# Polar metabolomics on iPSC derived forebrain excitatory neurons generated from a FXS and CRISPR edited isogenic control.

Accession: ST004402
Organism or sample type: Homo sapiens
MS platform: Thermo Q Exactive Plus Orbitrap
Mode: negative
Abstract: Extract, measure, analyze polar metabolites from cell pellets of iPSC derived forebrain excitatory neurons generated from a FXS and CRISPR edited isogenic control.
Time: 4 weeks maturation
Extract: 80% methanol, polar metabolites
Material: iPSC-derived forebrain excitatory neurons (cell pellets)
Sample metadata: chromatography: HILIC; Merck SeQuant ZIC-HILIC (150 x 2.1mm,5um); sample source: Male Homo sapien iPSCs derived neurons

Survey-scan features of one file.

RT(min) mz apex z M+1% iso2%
2.00 297.207 5.5e4 - - -
2.00 367.249 4.8e4 - - -
2.00 600.509 4.7e4 - - -
2.00 411.276 4.3e4 - - -
2.00 293.212 3.4e4 - - -
2.02 249.186 2.2e5 - - -
2.02 221.154 1.8e5 - - -
2.02 671.466 1.8e5 1 46 -
2.02 283.155 1.7e5 - - -
2.02 195.138 1.4e5 - - -
2.02 119.043 1.2e5 - - -
2.02 244.084 1.1e5 - - -
2.02 213.078 1.1e5 - - -
2.02 872.600 1.0e5 - - -
2.02 71.012 1.0e5 - - -
2.02 267.100 9.8e4 - - -
2.02 243.196 8.2e4 - - -
2.02 311.150 8.1e4 - - -
2.02 267.197 8.0e4 - - -
2.02 281.116 7.2e4 - - -
2.02 287.223 7.2e4 - - -
2.02 291.173 7.0e4 - - -
2.02 290.116 6.8e4 - - -
2.02 265.121 6.6e4 - - -
2.02 231.088 6.1e4 - - -
2.02 259.095 5.9e4 - - -
2.02 246.100 5.9e4 - - -
2.02 250.085 5.6e4 - - -
2.03 263.142 2.3e5 - - -
2.03 255.197 2.0e5 - - -
2.03 241.072 1.9e5 - - -
2.03 674.485 1.5e5 - - -
2.03 299.202 1.1e5 - - -
2.03 275.166 8.6e4 - - -
2.03 646.454 8.6e4 - - -
2.03 325.202 6.8e4 - - -
2.03 263.105 6.6e4 - - -
2.03 263.165 5.7e4 - - -
2.03 339.217 5.2e4 - - -
2.03 229.180 5.0e4 - - -
2.03 383.244 4.7e4 - - -
2.04 200.057 2.2e5 - - -
2.04 142.040 1.8e5 - - -
2.04 223.134 1.6e5 - - -
2.04 185.046 1.5e5 - - -
2.04 193.072 1.4e5 - - -
2.04 197.082 1.3e5 - - -
2.04 117.045 1.1e5 - - -
2.04 144.019 1.1e5 - - -
2.04 254.221 1.1e5 - - -
2.04 177.041 1.1e5 - - -
2.04 115.039 1.1e5 - - -
2.04 255.088 1.0e5 - - -
2.04 149.035 1.0e5 - - -
2.04 239.165 1.0e5 - - -
2.04 78.957 8.1e4 - - -
2.04 327.218 7.7e4 - - -
2.04 244.120 6.4e4 - - -
2.04 258.100 6.0e4 - - -
2.04 243.160 5.8e4 - - -
2.04 252.090 5.4e4 - - -
2.05 251.129 1.5e5 - - -
2.05 283.192 1.3e5 - - -
2.05 224.057 6.0e4 - - -
2.05 355.213 5.0e4 - - -
2.05 648.469 4.8e4 - - -
2.05 231.175 3.9e4 - - -
2.05 369.265 3.8e4 - - -
2.07 197.154 2.2e5 - - -
2.07 241.181 1.7e5 - - -
2.07 183.138 1.2e5 - - -
2.07 281.140 1.1e5 - - -
2.07 180.077 9.6e4 - - -
2.07 253.123 9.5e4 - - -
2.07 73.016 8.3e4 - - -
2.07 265.157 2.5e5 1 15 -
2.07 385.166 1.5e5 1 42 -
2.07 285.207 1.4e5 - - -
2.07 295.155 8.5e4 - - -
2.07 333.207 8.3e4 - - -
2.07 524.300 7.5e4 - - -
2.07 401.088 6.7e4 - - -
2.07 311.186 6.7e4 - - -
2.07 371.208 6.5e4 - - -
2.07 323.187 5.6e4 - - -
2.07 293.140 5.4e4 - - -
2.07 373.187 4.6e4 - - -
2.09 554.325 1.8e5 1 37 -
2.09 236.142 1.4e5 - - -
2.09 207.139 1.3e5 - - -
2.09 113.060 1.0e5 - - -
2.09 362.173 9.2e4 - - -
2.09 255.124 9.2e4 - - -
2.09 301.166 6.4e4 - - -
2.09 357.192 5.9e4 - - -
2.09 359.208 5.4e4 - - -
2.09 276.160 4.3e4 - - -
2.10 502.296 2.4e5 - - -
2.10 616.472 1.8e5 - - -
2.10 401.160 1.5e5 - - -
2.10 552.113 1.4e5 - - -
2.10 647.466 1.2e5 - - -
2.10 468.461 9.9e4 - - -
2.10 285.134 8.5e4 - - -
2.10 315.254 8.0e4 - - -
2.10 506.325 6.6e4 - - -
2.10 251.142 5.2e4 - - -
2.10 679.218 5.1e4 - - -
2.10 343.212 4.9e4 - - -
2.10 385.223 3.9e4 - - -
2.12 420.069 1.3e5 - - -
2.12 267.160 1.3e5 - - -
2.12 235.134 1.2e5 - - -
2.12 233.561 1.2e5 - - -
2.12 249.126 9.2e4 - - -
2.12 468.446 8.6e4 - - -
2.12 257.139 8.2e4 - - -
2.12 238.153 8.0e4 - - -
2.12 341.197 7.0e4 - - -
2.12 169.123 6.9e4 - - -
2.12 315.197 6.8e4 - - -
2.12 339.182 6.7e4 - - -
2.12 234.063 6.2e4 - - -
2.12 294.111 5.9e4 - - -
2.12 341.161 4.7e4 - - -
2.12 236.078 1.7e5 - - -
2.12 467.804 1.3e5 - - -
2.12 227.165 1.2e5 - - -
2.12 504.310 9.0e4 - - -
2.12 480.274 4.8e4 - - -
2.14 78.958 2.1e5 - - -
2.14 188.111 1.9e5 - - -
2.14 174.980 1.8e5 - - -
2.14 117.033 1.4e5 - - -
2.14 568.055 1.3e5 - - -
2.14 219.102 1.2e5 - - -
2.14 847.591 1.1e5 - - -
2.14 255.160 8.3e4 - - -
2.14 267.124 8.2e4 - - -
2.14 297.171 8.0e4 - - -
2.14 751.549 7.3e4 - - -
2.14 257.176 5.7e4 - - -
2.14 281.151 5.2e4 - - -
2.14 236.105 4.3e4 - - -
2.14 503.299 7.2e4 - - -
2.14 499.111 7.0e4 - - -
2.14 299.186 5.6e4 - - -
2.14 369.192 3.8e4 - - -
2.16 417.156 2.2e5 1 35 -
2.16 209.094 1.7e5 - - -
2.16 155.107 1.3e5 - - -
2.16 163.112 9.6e4 - - -
2.16 476.278 9.3e4 - - -
2.16 218.068 8.3e4 - - -
2.16 225.113 7.2e4 - - -
2.16 243.160 6.1e4 - - -
2.16 154.086 6.0e4 - - -
2.16 271.155 5.9e4 - - -
2.16 297.135 5.6e4 - - -
2.16 481.749 5.0e4 - - -
2.16 301.202 4.9e4 - - -
2.16 301.129 4.7e4 - - -
2.16 285.171 4.7e4 - - -
2.17 480.309 1.3e5 - - -
2.17 468.230 9.7e4 - - -
2.17 468.035 8.0e4 - - -
2.17 365.140 7.9e4 - - -
2.17 617.475 6.1e4 - - -
2.17 490.111 6.0e4 - - -
2.17 599.321 5.2e4 - - -
2.17 644.504 5.1e4 - - -
2.17 329.161 4.9e4 - - -
2.17 255.066 4.7e4 - - -
2.17 311.296 4.3e4 - - -
2.19 213.149 1.9e5 - - -
2.19 273.135 1.2e5 - - -
2.19 149.035 6.9e4 - - -
2.19 270.026 4.8e4 - - -
2.19 225.149 1.5e5 - - -
2.19 604.327 1.1e5 - - -
2.19 406.174 3.7e4 - - -
2.21 227.092 2.1e5 - - -
2.21 584.358 1.8e5 1 34 -
2.21 199.133 1.7e5 - - -
2.21 582.342 1.7e5 1 31 -
2.21 237.113 1.4e5 - - -
2.21 482.756 9.1e4 - - -
2.21 134.894 8.5e4 - - -
2.21 433.236 6.4e4 - - -
2.21 323.150 3.7e4 - - -
2.21 223.110 2.3e5 - - -
2.21 450.264 2.2e5 1 21 -
2.21 580.327 2.1e5 1 28 -
2.21 435.251 8.7e4 - - -
2.21 229.144 7.2e4 - - -
2.21 437.267 6.4e4 - - -
2.21 287.187 3.3e4 - - -
2.21 454.115 3.3e4 - - -
2.23 221.094 1.7e5 - - -
2.23 220.101 1.3e5 - - -
